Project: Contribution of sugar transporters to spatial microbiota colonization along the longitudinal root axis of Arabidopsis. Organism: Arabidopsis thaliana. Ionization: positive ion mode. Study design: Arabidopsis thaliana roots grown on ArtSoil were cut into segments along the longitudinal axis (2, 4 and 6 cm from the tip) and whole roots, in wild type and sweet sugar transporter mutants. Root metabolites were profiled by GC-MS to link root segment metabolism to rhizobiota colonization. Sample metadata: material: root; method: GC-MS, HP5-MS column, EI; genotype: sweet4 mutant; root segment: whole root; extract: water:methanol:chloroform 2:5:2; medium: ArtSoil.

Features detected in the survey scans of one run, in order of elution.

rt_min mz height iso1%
19.13 401.0 9.5e3 39
19.13 505.2 9.0e3 34
19.13 265.0 6.5e3 29
19.13 325.0 5.9e3 34
19.13 279.0 4.9e3 -
19.13 416.0 4.8e3 -
19.13 399.0 4.3e3 40
19.13 145.0 3.9e3 -
19.13 417.0 3.4e3 29
19.13 475.0 3.3e3 46
19.13 577.2 3.0e3 52
19.13 489.1 2.9e3 -
19.13 359.0 2.7e3 -
19.13 459.0 2.3e3 46
19.13 280.0 2.1e3 -
19.13 340.0 1.9e3 -
19.13 535.0 1.9e3 42
19.13 384.9 1.8e3 -
19.13 193.0 3.0e3 23
19.13 413.0 2.1e3 32
19.25 204.1 6.5e3 -
19.27 361.2 3.3e3 36
19.28 271.1 1.6e3 -
19.31 91.0 3.6e3 -
19.32 206.0 2.0e3 -
19.32 129.0 4.3e3 -
19.33 371.3 7.0e3 33
19.33 239.1 2.2e3 25
19.33 85.0 2.0e3 -
19.33 96.9 1.8e3 -
19.33 203.0 1.7e3 -
19.44 299.0 1.6e3 26
19.46 361.1 2.5e3 -
19.48 179.0 1.5e3 -
19.51 218.1 6.1e3 -
19.51 128.0 2.1e3 -
19.51 295.1 2.0e3 -
19.51 142.0 1.5e3 -
19.51 232.1 4.8e3 23
19.51 246.1 4.6e3 -
19.51 221.1 4.4e3 -
19.51 345.1 2.3e3 -
19.51 219.0 2.3e3 -
19.51 70.0 1.9e3 -
19.51 260.1 1.5e3 -
19.51 355.1 2.0e3 36
19.52 157.0 1.5e3 -
19.52 373.2 1.5e3 -
19.58 117.0 5.6e3 -
19.58 132.0 4.2e3 -
19.58 397.3 3.4e3 35
19.58 145.0 2.5e3 -
19.75 361.1 1.5e3 -
19.76 129.0 4.7e3 -
19.77 332.0 1.6e3 -
19.95 114.0 1.8e3 -
19.95 347.1 1.1e4 38
19.95 241.1 9.0e3 -
19.95 227.1 7.4e3 -
19.95 142.1 7.3e3 -
19.95 81.0 6.9e3 -
19.95 89.0 6.7e3 14
19.95 199.0 6.6e3 22
19.95 109.0 6.4e3 -
19.95 115.0 6.0e3 -
19.95 116.0 5.8e3 -
19.95 102.0 5.6e3 -
19.95 175.0 5.6e3 -
19.95 201.0 5.4e3 -
19.95 141.0 5.0e3 -
19.95 87.0 4.2e3 -
19.95 289.1 3.9e3 -
19.95 277.1 3.1e3 -
19.95 67.0 3.0e3 -
19.95 99.0 3.0e3 -
19.95 228.1 2.4e3 -
19.95 377.1 2.4e3 -
19.95 154.1 2.3e3 -
19.95 256.1 2.3e3 -
19.95 374.1 2.2e3 -
19.95 162.0 1.7e3 -
19.95 164.0 1.7e3 -
19.96 206.1 1.3e4 -
19.96 450.2 1.1e4 -
19.96 247.1 1.1e4 27
19.96 101.0 1.1e4 -
19.96 145.1 1.0e4 -
19.96 232.1 9.8e3 -
19.96 233.1 9.6e3 -
19.96 293.1 9.0e3 27
19.96 306.1 9.0e3 -
19.96 183.0 8.4e3 20
19.96 435.2 7.7e3 -
19.96 177.0 7.5e3 22
19.96 163.0 7.4e3 -
19.96 317.1 7.1e3 -
19.96 113.0 6.1e3 -
19.96 307.1 5.9e3 33
19.96 292.1 5.4e3 -
19.96 173.0 5.4e3 -
19.96 303.1 5.2e3 -
19.96 359.1 5.2e3 -
19.96 436.2 5.0e3 -
19.96 255.0 5.0e3 -
19.96 463.1 4.6e3 -
19.96 153.0 4.5e3 -
19.96 181.0 4.5e3 -
19.96 161.0 4.4e3 -
19.96 139.0 4.0e3 -
19.96 242.1 3.8e3 -
19.96 263.1 3.7e3 30
19.96 202.1 3.5e3 -
19.96 85.0 3.4e3 -
19.96 325.9 3.3e3 -
19.96 304.1 3.2e3 -
19.96 234.1 3.1e3 -
19.96 335.1 2.9e3 28
19.96 464.2 2.9e3 49
19.96 187.0 2.9e3 -
19.96 185.0 2.7e3 -
19.96 167.0 2.6e3 -
19.96 235.0 2.6e3 -
19.96 275.1 2.5e3 26
19.96 88.0 2.3e3 -
19.96 278.1 1.8e3 -
19.96 467.2 1.6e3 50
19.96 290.0 1.5e3 -
19.96 174.0 1.5e3 -
19.96 211.0 1.5e3 -
19.96 125.0 1.5e3 -
19.96 195.0 1.5e3 -
19.96 326.9 1.3e4 33
19.96 265.0 1.1e4 -
19.96 505.2 9.9e3 37
19.96 325.0 8.8e3 -
19.96 279.1 8.4e3 -
19.96 339.0 6.2e3 36
19.96 433.1 5.5e3 36
19.96 156.0 4.3e3 -
19.96 318.1 4.2e3 -
19.96 266.0 3.4e3 -
19.96 413.1 3.2e3 40
19.96 373.1 3.2e3 -
19.96 151.0 2.9e3 -
19.96 459.0 2.8e3 -
19.96 400.0 2.8e3 -
19.96 353.1 2.6e3 -
19.96 490.1 2.4e3 -
19.96 578.2 2.4e3 58
19.96 384.9 2.2e3 -
19.96 285.1 2.2e3 -
19.96 61.0 2.0e3 -
19.96 477.0 1.8e3 32
19.96 491.1 1.7e3 31
19.96 386.9 1.6e3 23
19.96 225.0 1.6e3 -
19.96 299.0 1.6e3 -
19.96 210.0 1.5e3 -
19.96 563.1 1.5e3 45
19.96 401.0 1.3e4 43
19.96 399.0 6.2e3 -
19.96 475.0 4.4e3 50
19.96 461.0 4.4e3 43
19.96 403.0 4.0e3 34
19.96 249.0 3.7e3 22
19.96 577.2 3.1e3 -
19.96 535.0 2.8e3 43
19.96 250.9 2.5e3 -
19.96 473.0 1.8e3 -
19.96 405.1 1.6e3 -
19.96 533.0 1.5e3 54
19.97 489.1 4.4e3 -
19.97 197.1 7.4e3 18
19.97 270.1 3.1e3 -
20.00 212.0 1.5e3 -
20.01 172.0 1.8e3 -
20.01 83.1 4.3e3 -
20.01 111.0 3.9e3 -
20.01 329.2 3.9e3 30
20.01 71.0 3.7e3 -
20.01 159.0 2.4e3 -
20.01 84.0 2.1e3 -
20.01 112.1 2.0e3 -
20.01 139.1 2.0e3 -
20.01 201.1 7.8e3 -
20.01 313.2 5.8e3 28
20.01 213.1 3.3e3 23
20.01 95.1 3.2e3 -
20.01 247.1 3.0e3 -
20.01 98.0 2.8e3 -
20.01 70.0 2.3e3 -
20.01 82.0 1.9e3 -
20.02 297.2 1.7e3 -
20.09 70.0 3.4e3 -
20.10 213.1 4.3e3 -
20.10 145.0 4.0e3 -
20.10 143.0 3.5e3 -
20.10 247.1 3.3e3 26
20.10 109.1 2.8e3 -
20.10 231.1 2.8e3 -
